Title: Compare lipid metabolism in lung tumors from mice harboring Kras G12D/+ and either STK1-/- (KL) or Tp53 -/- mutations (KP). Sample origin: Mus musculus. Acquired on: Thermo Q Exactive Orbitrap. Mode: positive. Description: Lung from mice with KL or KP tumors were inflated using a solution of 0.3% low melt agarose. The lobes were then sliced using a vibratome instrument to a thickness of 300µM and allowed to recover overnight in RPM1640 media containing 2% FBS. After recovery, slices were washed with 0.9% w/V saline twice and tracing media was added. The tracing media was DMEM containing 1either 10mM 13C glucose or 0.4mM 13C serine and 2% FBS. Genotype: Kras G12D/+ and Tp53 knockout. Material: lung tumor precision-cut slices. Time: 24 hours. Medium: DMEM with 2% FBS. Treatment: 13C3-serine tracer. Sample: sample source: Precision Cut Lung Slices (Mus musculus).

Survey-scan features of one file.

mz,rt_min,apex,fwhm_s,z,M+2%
814.558,10.24,6.6e5,11,1,-
774.563,10.25,2.3e6,17,-,-
646.539,10.25,1.4e6,5,1,11
651.495,10.25,1.1e6,4,1,10
1153.719,10.26,1.1e6,5,1,33
722.532,10.26,8.9e5,5,1,18
1156.738,10.26,1.2e6,5,1,21
564.401,10.26,8.4e5,5,1,-
632.463,10.26,6.0e5,5,-,-
796.548,10.33,1.4e6,6,1,-
547.471,10.34,1.8e6,10,1,7
800.531,10.34,9.4e5,5,1,16
867.516,10.35,4.1e6,5,1,15
889.498,10.35,3.5e6,6,1,16
831.495,10.35,3.1e6,5,1,14
817.558,10.35,7.2e5,5,1,15
736.511,10.35,6.8e5,7,-,-
536.466,10.36,3.2e6,6,1,6
649.406,10.36,1.1e6,5,1,-
719.485,10.36,5.2e5,6,-,-
650.474,10.37,4.2e6,6,1,15
825.505,10.38,5.3e6,5,1,15
860.542,10.38,4.9e6,5,1,15
843.517,10.38,2.6e6,5,1,14
865.498,10.38,1.9e6,5,1,-
783.563,10.38,1.8e6,6,1,12
758.599,10.38,9.0e5,5,1,11
750.564,10.38,7.3e5,4,1,-
585.239,10.39,5.5e6,5,1,5
807.495,10.39,1.8e6,5,1,14
590.480,10.39,1.1e6,5,1,-
783.495,10.39,2.6e6,5,1,17
854.537,10.39,2.0e6,6,1,13
850.541,10.39,9.1e5,7,1,20
833.516,10.39,7.5e5,12,1,-
819.516,10.40,3.8e6,5,1,13
841.498,10.40,2.9e6,5,1,-
547.519,10.40,1.3e6,5,1,10
992.738,10.41,9.8e5,8,1,21
777.505,10.43,2.3e6,5,1,-
759.495,10.43,8.6e5,5,1,-
776.579,10.44,2.5e6,10,1,14
771.516,10.44,7.6e5,5,1,-
735.496,10.44,7.3e5,5,1,-
788.543,10.44,7.2e5,12,-,-
621.375,10.46,3.6e6,5,1,-
729.543,10.46,1.7e6,5,1,10
934.639,10.46,1.0e6,5,1,25
734.498,10.46,9.6e5,4,-,-
793.499,10.46,7.1e5,5,1,-
799.567,10.46,6.7e5,27,-,-
632.464,10.46,5.0e6,6,1,9
673.527,10.46,2.1e6,6,1,12
763.511,10.47,1.3e6,6,-,-
621.487,10.47,6.7e5,13,1,-
810.527,10.47,6.1e5,5,-,-
597.487,10.48,3.0e6,7,1,9
762.527,10.49,3.7e6,6,1,7
745.501,10.49,1.9e6,7,1,-
874.543,10.49,1.5e6,11,1,-
767.482,10.49,1.3e6,6,1,-
857.516,10.49,1.2e6,10,1,18
948.559,10.49,9.3e5,5,1,31
786.527,10.49,7.1e5,11,1,-
879.498,10.49,5.2e5,10,1,-
649.406,10.50,1.3e6,5,1,-
851.521,10.50,1.3e6,5,1,17
887.562,10.50,8.4e5,6,1,17
642.529,10.50,7.5e5,21,1,-
891.514,10.50,6.3e5,5,1,20
1225.740,10.50,5.4e5,7,1,33
770.530,10.51,7.9e5,10,1,-
869.533,10.51,5.3e5,7,1,-
929.514,10.52,6.2e5,5,1,-
924.558,10.53,2.5e6,5,1,17
907.532,10.53,1.3e6,5,1,19
905.514,10.53,9.8e5,6,1,-
900.558,10.54,3.9e6,6,1,21
859.532,10.54,2.6e6,5,-,-
883.532,10.54,2.4e6,6,-,-
881.514,10.54,1.1e6,4,1,-
678.507,10.54,7.2e5,5,1,-
876.558,10.55,3.3e6,5,1,14
664.602,10.55,1.6e6,31,-,-
717.466,10.55,1.2e6,5,1,10
695.485,10.56,1.6e6,5,1,9
712.511,10.57,2.2e6,5,1,9
623.385,10.57,1.6e6,5,1,9
725.511,10.57,1.2e6,15,-,-
865.498,10.57,6.1e5,5,1,-
860.541,10.58,3.1e6,5,1,-
671.502,10.58,1.5e6,5,1,14
566.453,10.58,1.2e6,6,1,-
680.521,10.58,1.0e6,6,1,15
621.375,10.59,4.0e6,5,1,-
819.498,10.59,2.5e6,5,1,12
843.515,10.59,1.4e6,11,1,-
827.521,10.59,9.0e5,9,1,-
665.605,10.59,7.7e5,30,-,-
639.386,10.59,5.3e5,5,1,-
